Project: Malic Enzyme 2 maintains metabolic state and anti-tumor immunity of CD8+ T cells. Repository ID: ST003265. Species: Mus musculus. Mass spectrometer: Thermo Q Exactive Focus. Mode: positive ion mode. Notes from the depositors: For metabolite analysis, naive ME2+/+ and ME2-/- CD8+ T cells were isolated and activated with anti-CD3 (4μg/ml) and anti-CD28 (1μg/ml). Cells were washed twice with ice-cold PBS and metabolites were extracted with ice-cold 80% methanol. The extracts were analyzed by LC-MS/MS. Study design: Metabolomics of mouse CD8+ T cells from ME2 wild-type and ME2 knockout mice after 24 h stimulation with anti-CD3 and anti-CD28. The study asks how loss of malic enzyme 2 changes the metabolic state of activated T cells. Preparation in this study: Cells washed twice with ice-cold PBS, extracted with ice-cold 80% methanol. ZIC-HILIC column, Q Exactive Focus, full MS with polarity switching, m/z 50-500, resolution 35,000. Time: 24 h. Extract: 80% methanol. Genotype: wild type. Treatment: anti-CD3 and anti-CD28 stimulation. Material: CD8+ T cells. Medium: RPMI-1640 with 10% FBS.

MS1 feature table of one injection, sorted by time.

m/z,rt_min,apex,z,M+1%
416.389,3.25,2.2e5,-,-
232.937,3.25,1.8e5,-,-
680.480,3.25,1.6e5,-,-
287.314,3.25,1.3e5,-,-
282.204,3.25,1.3e5,-,-
464.283,3.25,1.1e5,-,-
252.157,3.25,1.0e5,-,-
214.253,3.27,1.2e6,1,19
242.284,3.27,2.8e5,-,-
277.922,3.27,2.7e5,-,-
560.328,3.27,2.5e5,-,-
503.311,3.27,1.9e5,-,-
256.300,3.27,1.3e5,-,-
177.074,3.27,1.2e5,-,-
258.279,3.28,2.2e6,1,15
554.106,3.28,2.2e5,-,-
327.201,3.28,2.1e5,-,-
270.315,3.28,1.5e5,-,-
114.037,3.28,1.1e5,-,-
472.275,3.28,1.1e5,-,-
532.124,3.30,1.1e6,1,25
248.237,3.30,4.4e5,1,23
300.202,3.30,3.3e5,-,-
562.343,3.30,2.9e5,2,64
192.944,3.30,2.5e5,-,-
516.301,3.30,2.1e5,-,-
338.901,3.30,1.3e5,-,-
585.359,3.30,1.1e5,-,-
605.357,3.30,1.1e5,-,-
464.047,3.30,1.0e5,-,-
244.263,3.31,1.1e6,1,17
128.953,3.31,1.1e6,-,-
432.280,3.31,5.9e5,1,20
388.254,3.31,5.7e5,-,-
606.370,3.31,5.0e5,2,64
165.051,3.31,4.1e5,-,-
283.175,3.31,3.6e5,-,-
228.268,3.31,3.4e5,-,-
432.420,3.31,2.6e5,1,35
540.330,3.31,2.4e5,2,59
353.145,3.31,2.3e5,-,-
317.914,3.31,1.5e5,-,-
542.336,3.31,1.2e5,-,-
305.157,3.31,1.2e5,-,-
496.304,3.31,1.2e5,-,-
761.465,3.31,1.1e5,-,-
234.918,3.31,1.1e5,-,-
181.028,3.33,7.2e5,-,-
362.900,3.33,1.5e5,-,-
396.395,3.33,1.4e5,-,-
418.404,3.33,1.4e5,-,-
249.973,3.33,1.1e5,-,-
195.123,3.34,7.4e5,-,-
118.086,3.34,2.4e5,-,-
101.071,3.34,2.4e5,-,-
89.060,3.34,2.1e5,-,-
256.175,3.34,1.0e5,-,-
140.002,3.36,1.1e6,-,-
104.992,3.36,9.2e5,-,-
239.149,3.36,6.3e5,1,21
217.104,3.36,4.5e5,-,-
151.096,3.36,2.8e5,-,-
100.076,3.36,2.7e5,-,-
97.991,3.36,1.5e5,-,-
167.154,3.36,1.4e5,-,-
107.967,3.38,9.6e5,-,-
360.324,3.38,5.7e5,-,-
524.371,3.38,3.9e5,-,-
425.214,3.38,1.2e5,-,-
184.003,3.38,1.1e5,-,-
248.002,3.39,2.2e5,-,-
392.313,3.39,1.3e5,-,-
173.078,3.41,2.7e5,-,-
200.237,3.41,2.5e5,-,-
250.903,3.41,1.9e5,-,-
304.261,3.41,1.7e5,-,-
308.862,3.41,1.6e5,-,-
177.001,3.41,1.1e5,-,-
379.070,3.42,2.7e5,-,-
123.941,3.42,2.3e5,-,-
388.317,3.42,1.9e5,-,-
219.047,3.42,1.9e5,-,-
361.327,3.42,1.6e5,-,-
464.047,3.42,1.4e5,-,-
111.066,3.42,1.2e5,-,-
160.043,3.44,1.7e6,-,-
357.088,3.44,1.5e6,1,14
176.071,3.44,1.4e6,-,-
239.001,3.44,4.4e5,-,-
393.159,3.44,2.7e5,-,-
125.071,3.44,1.8e5,-,-
464.283,3.44,1.6e5,-,-
223.884,3.44,1.5e5,-,-
225.881,3.44,1.1e5,-,-
307.111,3.44,1.1e5,-,-
165.925,3.45,1.5e5,-,-
281.843,3.45,1.4e5,-,-
283.840,3.45,1.4e5,-,-
89.071,3.47,1.7e5,-,-
244.191,3.48,7.1e5,1,17
331.109,3.48,4.2e5,-,-
400.342,3.48,3.8e5,-,-
298.097,3.48,2.9e5,-,-
367.180,3.48,1.7e5,-,-
229.050,3.48,1.7e5,-,-
347.083,3.48,1.2e5,-,-
302.244,3.48,1.0e5,-,-
231.066,3.48,1.0e5,-,-
226.180,3.50,1.4e6,1,13
496.340,3.50,4.9e5,1,26
181.028,3.50,4.9e5,-,-
524.371,3.50,3.8e5,1,26
482.324,3.50,2.8e5,-,-
281.095,3.50,2.5e5,-,-
414.300,3.50,1.4e5,-,-
522.356,3.50,1.4e5,-,-
454.293,3.50,1.4e5,-,-
212.164,3.50,1.2e5,-,-
254.975,3.50,1.0e5,-,-
123.055,3.51,1.5e6,1,5
161.024,3.51,6.6e5,-,-
194.081,3.51,4.0e5,-,-
198.862,3.51,2.5e5,-,-
172.097,3.51,2.3e5,-,-
199.009,3.51,2.2e5,-,-
258.818,3.51,1.9e5,-,-
174.972,3.51,1.9e5,-,-
121.032,3.51,1.8e5,-,-
197.988,3.51,1.6e5,-,-
223.045,3.51,1.5e5,-,-
188.988,3.51,1.2e5,-,-
343.296,3.51,1.1e5,-,-
80.948,3.53,1.5e6,-,-
82.945,3.53,5.4e5,-,-
256.821,3.53,3.6e5,-,-
337.142,3.53,2.8e5,-,-
196.865,3.53,2.7e5,-,-
120.011,3.53,2.6e5,-,-
254.824,3.53,2.6e5,-,-
226.020,3.53,2.0e5,-,-
372.738,3.53,1.5e5,-,-
138.058,3.53,1.3e5,-,-
98.919,3.53,1.3e5,-,-
112.896,3.53,1.2e5,-,-
374.735,3.53,1.1e5,-,-
478.108,3.53,1.1e5,-,-
316.776,3.53,1.0e5,-,-
282.279,3.54,9.5e5,1,21
96.922,3.54,3.4e5,-,-
314.779,3.54,1.7e5,-,-
284.295,3.54,1.3e5,-,-
140.903,3.54,1.2e5,-,-
160.043,3.56,1.9e6,1,6
176.071,3.56,1.9e6,1,10
373.062,3.56,2.6e5,-,-
138.906,3.56,2.0e5,-,-
114.037,3.56,1.9e5,-,-
307.111,3.56,1.5e5,-,-
352.133,3.56,1.3e5,-,-
181.028,3.64,3.6e5,-,-
156.984,3.64,2.5e5,-,-
261.131,3.64,2.1e5,-,-
353.116,3.64,1.9e5,1,20
115.957,3.67,1.1e5,-,-
268.998,3.74,1.4e5,-,-
104.107,3.87,1.2e6,-,-
806.569,3.88,3.1e5,1,60
782.569,3.90,1.5e6,1,49
808.585,3.90,9.3e5,1,51
810.601,3.90,7.5e5,1,48
835.604,3.90,2.0e5,1,75
794.606,3.90,1.5e5,-,-
780.553,3.90,1.2e5,1,40
768.590,3.90,1.1e5,1,48
760.585,3.93,2.0e5,1,53
786.601,3.93,1.2e5,1,51
758.569,3.95,2.3e5,1,47
732.554,3.95,1.2e5,1,50
246.243,4.24,2.6e5,1,17
290.269,4.28,2.1e5,-,-
750.544,4.33,2.4e5,-,-
749.531,4.33,1.6e5,-,-
156.138,4.33,1.3e5,-,-
98.071,4.34,3.9e5,-,-
748.528,4.37,4.1e5,-,-
89.843,4.37,3.1e5,-,-
725.531,4.37,2.8e5,1,28
793.555,4.37,1.5e5,-,-
764.522,4.39,3.4e5,1,56
766.539,4.42,5.4e5,1,49
724.528,4.42,5.4e5,-,-
89.843,4.42,3.1e5,-,-
792.554,4.42,3.0e5,-,-
790.538,4.42,2.1e5,1,58
751.547,4.42,1.2e5,-,-
218.211,4.42,1.2e5,-,-
740.523,4.43,4.9e5,1,44
752.559,4.43,2.1e5,1,57
882.600,4.48,1.9e5,1,65
886.632,4.50,9.5e5,-,-
158.096,4.51,1.7e5,-,-
734.566,4.53,2.4e5,-,-
104.107,4.54,2.2e6,-,-
86.096,4.54,6.2e5,-,-
856.585,4.54,5.3e5,1,55
887.635,4.54,4.7e5,1,43
854.569,4.54,2.4e5,1,72
884.616,4.54,1.8e5,1,53
858.601,4.56,2.2e6,1,54
84.509,4.56,1.5e5,-,-
611.184,4.56,1.4e5,-,-
179.064,4.59,1.1e5,-,-
860.616,4.60,8.1e5,1,59
92.733,4.60,1.8e5,-,-
790.573,4.60,1.7e5,-,-
830.569,4.62,7.8e5,1,56
818.606,4.62,4.1e5,1,52
89.843,4.63,5.6e5,-,-
791.575,4.63,1.5e5,-,-
92.509,4.63,1.1e5,-,-
177.043,4.65,1.2e6,-,-
335.106,4.65,1.0e5,-,-
189.058,4.66,1.4e5,-,-
92.845,4.66,1.1e5,-,-
92.957,4.66,1.1e5,-,-
862.632,4.68,3.7e5,1,57
92.733,4.68,2.0e5,-,-
820.585,4.68,1.4e5,-,-
86.952,4.69,1.2e6,-,-
89.843,4.69,7.5e5,-,-
820.622,4.69,3.8e5,1,58
610.184,4.69,2.5e5,-,-
828.552,4.69,1.3e5,1,50
821.588,4.69,1.2e5,-,-
792.590,4.71,8.5e5,1,56
766.574,4.71,4.4e5,1,43
822.602,4.71,2.8e5,1,46
88.290,4.71,1.3e5,-,-
92.957,4.71,1.3e5,-,-
89.730,4.71,1.3e5,-,-
90.066,4.71,1.1e5,-,-
89.954,4.72,3.6e5,-,-
89.619,4.72,2.7e5,-,-
609.538,4.72,1.2e5,-,-
794.571,4.74,5.0e5,1,61
179.040,4.75,1.3e6,-,-
796.585,4.75,7.7e5,1,53
90.067,4.75,7.2e5,-,-
796.620,4.75,6.0e5,1,55
90.178,4.75,3.5e5,-,-
84.509,4.75,1.5e5,-,-
85.399,4.75,1.4e5,-,-
783.526,4.75,1.2e5,-,-
555.554,4.75,1.2e5,-,-
824.615,4.75,1.1e5,1,61
86.952,4.77,1.7e6,-,-
87.064,4.77,8.3e5,-,-
804.552,4.77,8.1e5,1,44
838.630,4.77,7.0e5,1,45
184.073,4.77,3.0e5,-,-
102.091,4.77,2.0e5,-,-
754.573,4.77,1.6e5,-,-
86.728,4.77,1.1e5,-,-
165.021,4.77,1.1e5,-,-
79.230,4.78,3.5e5,-,-
87.175,4.78,2.2e5,-,-
778.539,4.78,2.0e5,-,-
352.321,4.81,2.4e5,-,-
782.522,4.81,2.3e5,-,-
798.599,4.81,1.7e5,-,-
768.555,4.83,1.1e6,1,47
878.547,4.83,1.3e5,-,-
779.542,4.83,1.1e5,-,-
813.618,4.84,6.3e5,1,25
740.559,4.84,2.7e5,1,71
771.610,4.84,1.8e5,1,62
873.554,4.84,1.4e5,-,-
552.541,4.84,1.3e5,-,-
754.538,4.86,1.3e6,1,48
87.176,4.86,4.2e5,-,-
336.326,4.86,2.0e5,1,31
87.288,4.86,1.9e5,-,-
728.523,4.88,1.1e5,-,-
744.590,4.92,5.7e5,1,56
770.569,4.92,2.3e5,1,65
87.400,4.92,2.0e5,-,-
756.554,4.94,1.4e6,1,57
84.286,4.94,5.3e5,-,-
772.586,4.94,3.2e5,1,63
712.529,4.94,2.5e5,1,39
763.594,4.94,2.2e5,-,-
747.573,4.95,3.5e5,1,28
744.555,4.95,3.2e5,-,-
84.397,4.95,2.5e5,-,-
84.510,4.98,4.2e5,-,-
747.609,4.98,2.4e5,1,40
84.621,4.98,1.8e5,-,-
358.368,5.00,3.1e5,1,25
745.559,5.01,1.5e5,-,-
730.538,5.03,9.8e5,1,43
746.570,5.03,7.3e5,-,-
746.606,5.03,5.1e5,-,-
81.395,5.03,3.3e5,-,-
718.574,5.03,2.7e5,1,53
81.506,5.03,1.4e5,-,-
789.618,5.03,1.4e5,-,-
774.601,5.03,1.1e5,-,-
718.539,5.07,3.8e5,1,44
720.555,5.09,2.1e5,1,54
734.569,5.10,1.0e6,1,46
704.523,5.10,5.6e5,1,44
706.539,5.17,1.5e6,1,45
665.531,5.20,1.5e5,-,-
330.337,5.21,1.6e5,-,-
692.523,5.21,1.1e5,1,43
664.528,5.24,3.6e5,-,-
678.507,5.24,2.0e5,1,49
214.253,5.26,1.8e5,-,-
192.138,5.27,1.4e5,-,-
104.107,5.30,1.8e6,-,-
142.134,5.32,1.3e5,-,-
274.274,5.47,2.7e5,-,-
382.441,5.56,5.9e5,1,30
364.552,5.56,2.3e5,-,-
104.107,5.79,1.8e6,1,6
219.057,5.79,1.5e6,1,13
874.553,5.79,1.4e5,-,-
202.180,5.83,7.2e5,-,-
332.331,5.97,3.5e5,1,29
716.562,5.97,1.6e5,-,-
104.107,6.02,1.6e6,-,-
368.028,6.05,1.3e5,-,-
124.087,6.11,3.5e5,-,-
579.560,6.11,1.3e5,-,-
730.735,6.12,1.1e5,-,-
553.557,6.14,2.2e5,-,-
876.573,6.14,1.6e5,-,-
819.073,6.26,3.1e5,1,36
910.075,6.26,2.2e5,-,-
313.545,6.34,2.0e5,-,-
309.326,6.38,1.2e5,-,-
472.555,6.38,1.0e5,-,-
104.107,6.40,1.7e6,-,-
554.538,6.40,2.6e5,-,-
555.536,6.40,2.6e5,-,-
363.553,6.43,1.5e5,-,-
365.550,6.47,2.6e5,-,-
906.746,6.52,1.4e5,-,-
281.295,6.54,2.0e5,-,-
871.078,6.55,9.9e5,-,-
495.063,6.55,2.6e5,-,-
416.556,6.55,2.2e5,-,-
393.050,6.58,4.1e5,-,-
710.570,6.58,1.4e5,-,-
732.066,6.58,1.1e5,-,-
553.539,6.60,1.9e5,-,-
400.342,6.60,1.1e5,-,-
258.279,6.61,2.6e5,-,-
391.053,6.63,3.9e5,-,-
912.072,6.66,1.3e5,-,-
417.555,6.67,4.5e5,-,-
366.549,6.69,2.3e5,-,-
654.073,6.75,1.0e5,-,-
818.407,6.78,1.2e5,-,-
104.107,6.79,2.2e6,-,-
244.263,6.79,1.1e5,-,-
554.057,6.81,1.7e6,-,-
742.564,6.81,1.1e5,-,-
715.544,6.83,2.9e5,-,-
170.081,6.84,1.6e6,-,-
554.556,6.84,2.0e5,-,-
737.572,6.84,1.1e5,-,-
152.071,6.86,3.2e5,-,-
869.081,6.87,2.6e5,-,-
910.740,6.90,1.8e5,-,-
874.576,6.93,2.4e5,-,-
449.049,6.93,1.5e5,-,-
716.543,6.95,2.9e5,-,-
819.739,6.98,1.7e5,-,-
171.084,6.98,1.5e5,-,-
505.048,6.98,1.2e5,-,-
880.066,6.98,1.2e5,-,-
553.059,6.99,2.1e6,-,-
551.062,6.99,1.5e6,-,-
230.248,6.99,9.5e5,1,16
557.533,6.99,1.6e5,-,-
310.550,7.02,2.1e5,-,-
552.559,7.04,2.1e5,-,-
820.073,7.04,1.3e5,-,-
202.180,7.05,4.1e5,1,14
603.066,7.07,3.0e5,-,-
715.563,7.07,2.5e5,-,-
740.567,7.07,1.8e5,-,-
341.526,7.07,1.0e5,-,-
872.076,7.08,1.5e6,-,-
420.550,7.08,4.5e5,-,-
877.546,7.08,1.6e5,-,-
731.400,7.10,1.3e5,-,-
712.568,7.11,3.1e5,-,-
739.569,7.14,1.6e5,-,-
